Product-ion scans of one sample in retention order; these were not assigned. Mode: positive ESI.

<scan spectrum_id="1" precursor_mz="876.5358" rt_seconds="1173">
<mz>465.3288 437.1850 105.0720 95.0845 860.5118 555.2611 330.2386 354.1555 453.1841 465.1085 524.3234 862.6566 492.1912 536.4056 822.6835 421.2737 426.2435 447.0643 513.4478 432.2380 414.2398 446.2556 817.4851 405.2322 538.3394 862.4884 323.0829 379.2648 463.2564 109.0568 491.2486 441.2283 452.3079 483.3556 466.2869 473.1358</mz>
<intensity>999 525 375 228 209 187 158 151 147 147 147 147 143 143 136 132 132 132 129 125 121 121 121 118 114 114 110 110 110 107 107 103 103 103 99 99</intensity>
</scan>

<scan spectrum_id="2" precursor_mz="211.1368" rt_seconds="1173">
<mz>97.0229 95.0771 109.0592 99.0712 115.0629 107.0426 112.0486 91.0530 105.0547 153.0569 111.0425 122.0383 117.0628 127.0313 151.1102 156.0690 140.0492 183.1296 103.0502 96.0535 141.0471 93.0666 121.0435 98.0413 125.0590 94.0380 98.9529 104.9354 129.0576 139.9050</mz>
<intensity>999 418 348 331 307 304 241 237 227 204 194 180 170 167 167 154 134 124 114 104 97 87 87 84 80 57 53 37 37 23</intensity>
</scan>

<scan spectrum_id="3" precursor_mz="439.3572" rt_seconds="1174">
<mz>437.1913 410.1636 122.0580 359.2436 107.0751 130.0709 109.0917 129.0692 306.2187 393.3042 145.0683 260.9993 95.0854 294.0002 111.0827 118.0604 230.2710 102.0889 398.2209 110.0585 297.0710 327.1351 333.0637 339.0246 133.0645 176.0882 262.0971 403.2668 370.3026 385.3363 395.3110 350.2279 423.1705 177.0328 345.2792 383.2606</mz>
<intensity>999 177 114 114 106 101 99 97 97 90 84 84 82 80 77 77 75 71 69 67 67 67 67 65 63 63 63 63 62 62 62 58 58 56 56 56</intensity>
</scan>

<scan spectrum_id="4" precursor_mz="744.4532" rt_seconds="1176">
<mz>744.4494 727.4226 105.0673 728.4219 121.0624 106.0780 729.4434 360.1329 405.2639 683.4341 119.0857 639.3745 91.0470 415.2265 147.0768 445.2571 313.1754 417.2381 741.5338 561.3582 269.1522 103.0499 371.2389 401.2086 623.3425 742.4063 438.1947 577.3344 684.3930 387.1251 742.2612 440.3404 535.2986 281.1290 489.2653 676.4948</mz>
<intensity>999 348 318 144 123 50 43 38 31 28 27 24 23 23 23 22 21 21 21 20 20 19 18 18 18 18 17 17 17 16 16 16 16 16 15 15</intensity>
</scan>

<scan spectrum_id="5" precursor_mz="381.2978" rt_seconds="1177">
<mz>379.2219 125.0962 347.2494 97.0569 294.1009 199.0434 147.1189 121.0929 109.0864 335.1645 367.1292 327.1401 338.3403 325.0733 362.2810 294.3122 146.0722 365.1252 265.1709 277.1311 363.2956 356.1053 266.8274 285.1888 124.0333 287.2380 361.1969 345.2840 299.1004 264.0956 304.2263 341.0688 365.2733 271.7953 378.9358 340.1299</mz>
<intensity>999 504 486 370 361 287 268 222 217 217 213 190 190 185 185 180 176 162 157 157 153 148 139 139 134 134 116 111 102 97 92 92 92 88 88 83</intensity>
</scan>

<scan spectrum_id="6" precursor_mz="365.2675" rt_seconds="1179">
<mz>329.2405 109.0619 111.0217 130.0609 119.0869 296.0905 347.2660 363.2351 351.9663 93.0615 110.0947 149.0329 363.1230 158.1362 308.1157 301.2152 306.2416 330.3133 129.0718 320.2134 331.2558 107.0892 346.2143 326.1358 307.2144 334.1369 99.0396 108.0438 291.1158 289.2181 348.1860 95.0768 117.0962 269.2542 283.1961 314.8992</mz>
<intensity>999 847 702 608 492 405 405 405 398 384 369 369 369 362 355 333 333 333 326 326 326 311 311 304 297 297 282 282 282 275 275 268 268 268 268 268</intensity>
</scan>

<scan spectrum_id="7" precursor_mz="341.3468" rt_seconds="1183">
<mz>296.2946 297.2969 91.0465 95.0783 287.2299 305.2013 105.0580 262.1373 282.2799 339.1421 143.0054 119.0996 268.1791 109.0619 107.0991 109.0998 269.2034 298.3019 323.2401</mz>
<intensity>999 199 56 55 42 41 35 26 26 26 23 22 22 22 21 20 20 20 20</intensity>
</scan>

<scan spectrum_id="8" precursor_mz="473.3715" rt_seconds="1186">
<mz>437.3545 438.3559 339.2666 440.3270 145.0997 121.0653 95.0821 321.2612 327.2338 471.2910 97.0709 457.3269 439.3602 276.2074 299.0909 298.0020 303.2346 338.2636 119.0932 457.4568 277.1665 385.2754 414.2611 309.9796 456.3350 92.0594 446.1519 109.1081 436.3318 300.0171 289.2532 309.0706 131.0798 386.1335 420.3102 219.1625</mz>
<intensity>999 330 108 93 77 72 68 63 61 56 53 53 48 47 43 41 41 40 37 37 36 35 35 34 34 33 33 32 32 32 31 31 30 30 30 30</intensity>
</scan>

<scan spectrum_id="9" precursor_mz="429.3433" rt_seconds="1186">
<mz>427.2829 107.0862 329.2756 317.2519 105.0723 412.1940 330.2798 368.2420 411.1408 356.2472 113.0479 359.2495 109.1091 120.1306 131.0814 108.0765 109.0590 393.4691 119.0883 273.2125 395.3766 408.2322 415.1111 258.1099 120.0855 270.1058 312.2782 315.2103 410.1099 95.0809 283.2375 307.9918 363.1859 287.1298 413.1879 126.0317</mz>
<intensity>999 776 601 517 447 433 391 370 363 356 342 342 335 335 335 328 321 321 314 300 293 286 280 272 265 259 259 259 259 251 251 251 251 245 245 238</intensity>
</scan>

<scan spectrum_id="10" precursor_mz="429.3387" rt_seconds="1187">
<mz>377.2681 107.0807 119.0831 125.0915 427.2346 335.2548 395.2859 402.3460 329.2719 301.1587 399.2301 283.2437 395.1338 276.1947 285.1808 139.1028 427.3300 334.1050 344.2725 163.1572 123.0873 326.0408 97.0555 354.0370 259.0421 391.3976 121.0870 299.2233 315.2190 341.1983 366.3029 165.1301 347.2822 293.1246 335.1647 370.3356</mz>
<intensity>999 859 761 560 548 469 463 457 439 390 341 329 329 311 311 305 305 292 292 286 280 280 274 274 262 262 256 256 256 256 256 250 250 244 244 244</intensity>
</scan>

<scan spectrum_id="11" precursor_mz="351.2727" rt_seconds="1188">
<mz>349.1886 324.2028 178.0376 315.2163 275.1528 106.0709 147.1194 145.0218 319.1784 300.1947 298.1826 335.2364 336.1267 129.0483 296.2370 98.1057 331.2102 333.1597 300.0688 335.9464 107.0844 322.0625 315.0086 334.2660 108.0959 303.1415 336.3409 290.8549 304.9273</mz>
<intensity>999 848 780 630 588 575 575 561 561 547 506 493 465 438 438 424 410 397 356 342 329 287 260 260 246 233 219 178 137</intensity>
</scan>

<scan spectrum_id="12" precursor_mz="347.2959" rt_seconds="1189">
<mz>313.9897 299.9821 345.2198 295.1923 315.9892 315.0154 263.9831 298.9938 311.2078 111.1085 302.1621 271.0039 91.0815 105.0496 328.2195 269.2314 280.2026 298.3008 107.0995 251.9642 277.1693 275.2803 301.0485 312.2308 158.0744 288.2577 265.9803 288.1039 301.9622 320.9661 300.7995 110.0764 259.0623 320.0864 310.2518 109.0418</mz>
<intensity>999 239 203 125 110 80 70 60 59 58 58 56 55 55 54 52 52 52 51 50 49 47 46 46 45 43 42 41 41 41 38 37 34 34 30 26</intensity>
</scan>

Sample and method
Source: Bacteria (unidentified marine isolate)
Acquired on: micrOTOF-Q II
Study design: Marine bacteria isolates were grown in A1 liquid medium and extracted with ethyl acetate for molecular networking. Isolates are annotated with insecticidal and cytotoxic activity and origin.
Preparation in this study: Cultures in A1 liquid medium extracted with ethyl acetate; reverse phase C18 LC-MS on micrOTOF-Q II, electrospray positive mode.
Insecticidal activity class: C
Method: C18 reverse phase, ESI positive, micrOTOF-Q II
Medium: A1 liquid medium
Material: bacterial culture extract
Extract: ethyl acetate
Study: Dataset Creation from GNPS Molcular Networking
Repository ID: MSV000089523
